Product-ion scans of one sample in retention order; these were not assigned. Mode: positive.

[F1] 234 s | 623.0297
strong (>30%): 393.9710 475.9951 477.9904 540.0079 623.0312
medium (5-30%): 125.9902 186.9635 267.9389 269.9395 274.9320 289.9437 290.9290 291.9406 329.9590 331.9547 351.9599 413.9784 415.9739 455.9869 457.9837 558.0161

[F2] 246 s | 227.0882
strong (>30%): 210.0040
medium (5-30%): 134.0052 166.9848 181.9733 194.9807 211.0079 227.0884

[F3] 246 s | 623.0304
strong (>30%): 393.9721 455.9887 475.9937 477.9902 540.0071 558.0161 623.0316
medium (5-30%): 125.9909 269.9380 289.9445 290.9280 329.9576 331.9529 333.9509 351.9604 373.9645 413.9781 415.9703

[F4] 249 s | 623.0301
strong (>30%): 393.9713 455.9893 475.9935 477.9905 540.0056 558.0159 623.0313
medium (5-30%): 125.9920 289.9449 331.9522 333.9514 349.9648 351.9593 353.9569 373.9647 413.9775 415.9727 541.0098

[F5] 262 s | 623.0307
strong (>30%): 393.9697 475.9933 477.9886 540.0056 558.0172 623.0312
medium (5-30%): 125.9914 269.9376 289.9437 290.9267 291.9381 311.9473 329.9575 331.9560 351.9607 413.9766 415.9736 455.9889

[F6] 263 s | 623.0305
strong (>30%): 393.9709 477.9900 540.0063 623.0332
medium (5-30%): 186.9634 269.9374 289.9419 290.9298 291.9399 329.9597 331.9547 333.9505 351.9601 413.9776 415.9723 455.9867 457.9846 475.9964 558.0164

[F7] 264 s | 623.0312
strong (>30%): 393.9705 477.9889 540.0072 623.0306
medium (5-30%): 125.9920 269.9377 289.9427 331.9536 333.9503 351.9597 413.9768 415.9718 455.9872 475.9935 558.0167

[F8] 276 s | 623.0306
strong (>30%): 393.9706 475.9954 477.9893 540.0076 558.0172 623.0320
medium (5-30%): 125.9915 269.9378 287.9477 289.9454 309.9539 331.9542 351.9607 353.9550 413.9766 415.9743 455.9890 457.9835 541.0088

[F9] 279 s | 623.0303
strong (>30%): 393.9706 475.9957 477.9898 540.0068 623.0310
medium (5-30%): 125.9911 269.9383 289.9434 290.9293 329.9590 331.9536 351.9598 353.9557 413.9759 415.9738 455.9873 541.0074 558.0172

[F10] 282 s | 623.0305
strong (>30%): 331.9559 393.9712 477.9909 540.0071 623.0320
medium (5-30%): 125.9915 269.9391 289.9445 290.9273 291.9387 329.9578 351.9611 353.9565 373.9628 413.9781 415.9742 455.9883 457.9854 475.9939 558.0168

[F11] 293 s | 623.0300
strong (>30%): 393.9707 475.9944 477.9893 540.0057 623.0309
medium (5-30%): 125.9907 269.9368 289.9431 290.9273 291.9364 331.9539 351.9587 353.9563 413.9767 415.9721 455.9872 558.0184

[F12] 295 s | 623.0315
strong (>30%): 393.9699 475.9946 477.9893 540.0065 623.0328
medium (5-30%): 125.9914 287.9482 289.9426 291.9379 309.9520 331.9550 333.9500 351.9590 353.9553 373.9650 413.9774 415.9735 455.9876 558.0199

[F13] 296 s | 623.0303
strong (>30%): 331.9537 393.9722 475.9939 477.9897 540.0062 623.0317
medium (5-30%): 125.9908 269.9355 289.9429 290.9278 291.9384 329.9571 333.9493 351.9596 353.9555 413.9763 415.9735 455.9881 541.0106 558.0170

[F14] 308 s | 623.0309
strong (>30%): 393.9713 477.9911 540.0071 623.0320
medium (5-30%): 125.9907 287.9485 289.9453 290.9279 291.9395 331.9535 351.9616 413.9788 415.9729 455.9883 475.9938 541.0079 558.0188

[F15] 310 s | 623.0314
strong (>30%): 393.9716 475.9933 477.9895 540.0062 623.0306
medium (5-30%): 125.9918 269.9375 289.9426 290.9287 291.9380 311.9488 331.9539 351.9629 353.9565 413.9758 415.9724 455.9870 558.0156

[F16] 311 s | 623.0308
strong (>30%): 393.9698 455.9879 477.9895 540.0065 558.0192 623.0308
medium (5-30%): 125.9914 269.9373 289.9437 331.9512 351.9612 353.9581 373.9648 413.9752 415.9710 475.9944

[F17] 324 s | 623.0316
strong (>30%): 393.9702 477.9897 540.0060 623.0321
medium (5-30%): 125.9913 186.9636 289.9421 331.9544 351.9590 353.9557 413.9766 415.9712 455.9863 475.9948 558.0167

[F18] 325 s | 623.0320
strong (>30%): 393.9724 477.9888 540.0059 623.0325
medium (5-30%): 125.9908 269.9377 289.9437 290.9286 331.9548 333.9493 351.9602 353.9580 413.9782 415.9743 455.9879 475.9970 558.0191

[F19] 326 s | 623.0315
strong (>30%): 393.9711 477.9915 540.0063 623.0309
medium (5-30%): 269.9382 289.9428 290.9277 329.9590 331.9545 351.9594 413.9772 415.9730 455.9865 475.9927 558.0193

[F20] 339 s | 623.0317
strong (>30%): 393.9716 413.9766 475.9945 477.9894 540.0060 558.0178 623.0317
medium (5-30%): 125.9918 269.9355 287.9452 289.9431 290.9281 331.9535 351.9604 353.9568 415.9731 455.9871 541.0088

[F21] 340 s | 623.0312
strong (>30%): 393.9703 455.9875 475.9938 477.9897 540.0070 623.0323
medium (5-30%): 125.9914 269.9373 289.9437 290.9269 311.9453 331.9531 351.9597 413.9782 415.9729 541.0076 558.0170

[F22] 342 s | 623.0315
strong (>30%): 331.9558 393.9710 455.9886 477.9900 540.0061 558.0167 623.0313
medium (5-30%): 125.9922 269.9378 289.9430 309.9510 329.9570 351.9599 413.9756 415.9719 475.9947

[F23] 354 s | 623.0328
strong (>30%): 393.9715 477.9905 540.0076 623.0310
medium (5-30%): 125.9925 186.9632 269.9383 287.9467 289.9435 331.9545 351.9612 413.9769 415.9715 455.9875 475.9955 558.0162

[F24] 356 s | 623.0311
strong (>30%): 393.9705 477.9890 540.0068 623.0323
medium (5-30%): 125.9912 269.9371 289.9436 329.9559 331.9549 333.9487 351.9592 413.9791 415.9722 455.9877 457.9835 475.9940 558.0167

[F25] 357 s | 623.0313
strong (>30%): 393.9706 475.9953 477.9918 540.0067 623.0320
medium (5-30%): 269.9362 289.9433 331.9544 351.9605 413.9772 415.9724 455.9880 558.0168

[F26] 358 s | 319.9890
strong (>30%): 256.9639 259.0872 271.9878 303.0772 318.1243
medium (5-30%): 119.0494 144.0807 163.0760 171.0920 172.0399 181.0765 182.0841 195.0115 195.9887 226.0632 231.0919 238.9539 239.9607 240.9665 247.0867 253.9756 255.9570 257.9663 258.0792 258.9599 260.0911 272.1188 272.9905 273.1258 273.9839 277.0972 285.0664 286.9567 299.9831 304.0806
weak (<5%): 208.9964

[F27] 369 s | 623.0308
strong (>30%): 393.9721 477.9912 540.0062 623.0311
medium (5-30%): 125.9913 269.9373 289.9445 331.9544 351.9588 413.9753 415.9725 455.9872 475.9941 558.0175

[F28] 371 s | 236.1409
strong (>30%): 136.0521 142.1225 236.1410
medium (5-30%): 96.0211 124.1123 138.0494 143.1261
weak (<5%): 81.0701 123.1169

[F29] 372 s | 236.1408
strong (>30%): 136.0522 142.1225 236.1410
medium (5-30%): 96.0210 124.1122 138.0493 143.1258

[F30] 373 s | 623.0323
strong (>30%): 393.9702 455.9883 475.9934 477.9895 540.0051 623.0314
medium (5-30%): 125.9907 289.9427 290.9268 331.9548 351.9581 353.9566 413.9762 415.9726 558.0176

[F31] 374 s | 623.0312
strong (>30%): 393.9717 455.9882 477.9892 540.0063 558.0173 623.0305
medium (5-30%): 125.9919 269.9377 289.9418 331.9521 351.9597 353.9554 413.9772 415.9751 475.9955

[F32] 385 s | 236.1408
strong (>30%): 136.0524 142.1227 236.1410
medium (5-30%): 96.0211 124.1121 138.0493 143.1257
weak (<5%): 85.0648 123.1167

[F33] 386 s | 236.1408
strong (>30%): 136.0524 142.1227 236.1414
medium (5-30%): 85.0648 96.0210 124.1126 138.0499 143.1260
weak (<5%): 123.1168

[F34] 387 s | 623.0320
strong (>30%): 393.9696 475.9933 477.9903 540.0059 623.0300
medium (5-30%): 125.9924 269.9374 287.9478 289.9435 311.9484 331.9531 351.9590 413.9759 415.9727 455.9868 558.0138

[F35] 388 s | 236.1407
strong (>30%): 136.0523 142.1227 236.1412
medium (5-30%): 96.0210 124.1122 138.0491 143.1257

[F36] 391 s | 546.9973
strong (>30%): 274.0027
medium (5-30%): 231.9923 275.0057 276.0000

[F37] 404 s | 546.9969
strong (>30%): 274.0024
medium (5-30%): 231.9920 275.0051 275.9989

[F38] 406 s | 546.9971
strong (>30%): 274.0023
medium (5-30%): 231.9919 275.0052 275.9988

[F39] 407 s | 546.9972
strong (>30%): 274.0021
medium (5-30%): 231.9918 275.0045 275.9992

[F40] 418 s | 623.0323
strong (>30%): 393.9713 477.9890 540.0066 623.0311
medium (5-30%): 125.9908 269.9378 289.9427 290.9260 329.9585 331.9544 351.9597 413.9767 415.9736 455.9882 475.9951 558.0177

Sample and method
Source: Burkholderia cenocepacia
MS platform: impact II
Run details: strain: J2315; extract: ethyl acetate; medium: M9 minimal medium; method: positive mode, impact II; genotype: wild type
Project: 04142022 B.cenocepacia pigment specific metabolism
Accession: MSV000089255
